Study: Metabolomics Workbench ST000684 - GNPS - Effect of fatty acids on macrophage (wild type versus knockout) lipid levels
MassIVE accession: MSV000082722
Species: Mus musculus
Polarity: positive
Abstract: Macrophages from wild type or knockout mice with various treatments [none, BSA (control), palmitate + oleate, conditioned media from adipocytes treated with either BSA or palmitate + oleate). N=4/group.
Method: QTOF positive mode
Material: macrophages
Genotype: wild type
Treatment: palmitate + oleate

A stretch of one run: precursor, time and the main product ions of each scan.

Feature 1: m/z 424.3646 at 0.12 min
MAJOR at m/z 407.3300; 239.1460; 133.0833.
MINOR at m/z 407.2820; 389.2663; 323.2175; 177.1101; 149.0220; 89.0597; 88.1110.

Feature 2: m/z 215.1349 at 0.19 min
MAJOR at m/z 198.1301; 173.1249; 173.0895; 154.9741; 154.9302; 131.0789; 113.9486.
MINOR at m/z 198.0802; 197.1130; 180.0677; 174.0030; 170.0835; 157.0936; 156.0823; 155.1079; 155.0730; 131.9593; 127.0850; 123.0784; 114.0366; 113.0351; 112.9214; 89.0340; 85.0383; 84.0798; 71.9400; 69.9611; 59.0610.

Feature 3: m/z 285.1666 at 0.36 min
MAJOR at m/z 285.1644; 202.9662; 120.9640.
MINOR at m/z 268.1264; 267.1860; 267.1617; 267.1146; 243.1322; 240.1077; 229.1015; 225.1150; 225.0800; 201.1187; 186.9923; 184.0946; 179.0359; 177.0404; 155.0280; 153.0365; 142.0837; 104.9902; 88.0620; 71.0371.

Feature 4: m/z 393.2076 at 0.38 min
MAJOR at m/z 393.2035; 294.8721; 114.8916.
MINOR at m/z 311.1309; 311.1008; 310.8504; 295.0811; 294.9715; 294.9301; 292.8747; 276.8969; 252.8544; 218.9468; 212.9699; 212.8670; 138.9372; 136.9390; 112.8941.

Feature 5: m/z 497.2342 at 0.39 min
MAJOR at m/z 497.2336; 316.9184.
MINOR at m/z 414.8957; 398.9207; 332.8931; 300.9433; 234.9154; 218.9413; 136.9389.

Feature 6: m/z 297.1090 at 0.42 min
MAJOR at m/z 297.1091; 150.0252; 149.0226.
MINOR at m/z 280.1612; 279.2388; 279.2291; 279.1734; 279.1567; 279.0991; 256.2674; 252.8614; 237.1526; 215.1196; 215.0560; 215.0271; 209.0537; 206.0877; 205.0791; 181.0255; 150.0686; 138.9355; 136.9407; 122.0337; 121.0258; 116.8911; 114.8909; 112.8984; 85.0717.

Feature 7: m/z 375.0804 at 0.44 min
MAJOR at m/z 375.0778.
MINOR at m/z 358.2452; 357.2092; 340.2563; 317.0975; 315.1903; 315.0635; 293.1643; 293.1356; 293.1070; 293.0739; 293.0537; 292.9152; 292.8981; 292.8744; 277.0786; 276.9066; 270.9294; 245.0703; 221.1098; 211.0686; 188.9337; 180.1436; 178.8725; 164.9958; 136.9387; 112.8955.

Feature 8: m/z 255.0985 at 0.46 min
MAJOR at m/z 239.0779; 238.1622; 238.1407; 237.1788; 237.1514; 237.1050; 223.1302; 213.1177; 199.0965; 195.1344; 195.1030; 195.0897; 181.0821; 181.0664; 179.1062; 177.1261; 159.1155; 155.1008; 154.0853; 153.0975; 131.0887; 123.0800; 121.1025; 109.1058; 105.0734; 95.0840; 81.0715; 79.0552.

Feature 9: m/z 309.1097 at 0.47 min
MAJOR at m/z 292.2014; 236.1633; 123.1158.
MINOR at m/z 235.1554; 218.1521; 218.1266; 208.1696; 170.1162; 95.0850; 84.0808; 81.0714.

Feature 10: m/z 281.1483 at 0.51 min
MAJOR at m/z 207.0907; 151.0279; 150.0264; 149.0226.
MINOR at m/z 263.2015; 245.1983; 239.1581; 208.1309; 206.0876; 205.0808; 123.0346; 122.0321; 121.0279; 84.0802.

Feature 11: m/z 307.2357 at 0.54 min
MAJOR at m/z 307.2369; 234.1472.
MINOR at m/z 289.2230; 272.2011; 265.1819; 261.1110; 258.1728; 258.1439; 247.1134; 243.1029; 240.1739; 224.1694; 216.1390; 192.1439; 187.1520; 180.0987; 177.0883; 174.0936; 173.0816; 170.1236; 168.1036; 150.1002; 149.0249; 148.1208; 123.1166; 119.0858; 81.0709; 59.0660.

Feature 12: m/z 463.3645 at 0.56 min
MAJOR at m/z 463.3623; 88.1134.
MINOR at m/z 376.2589.
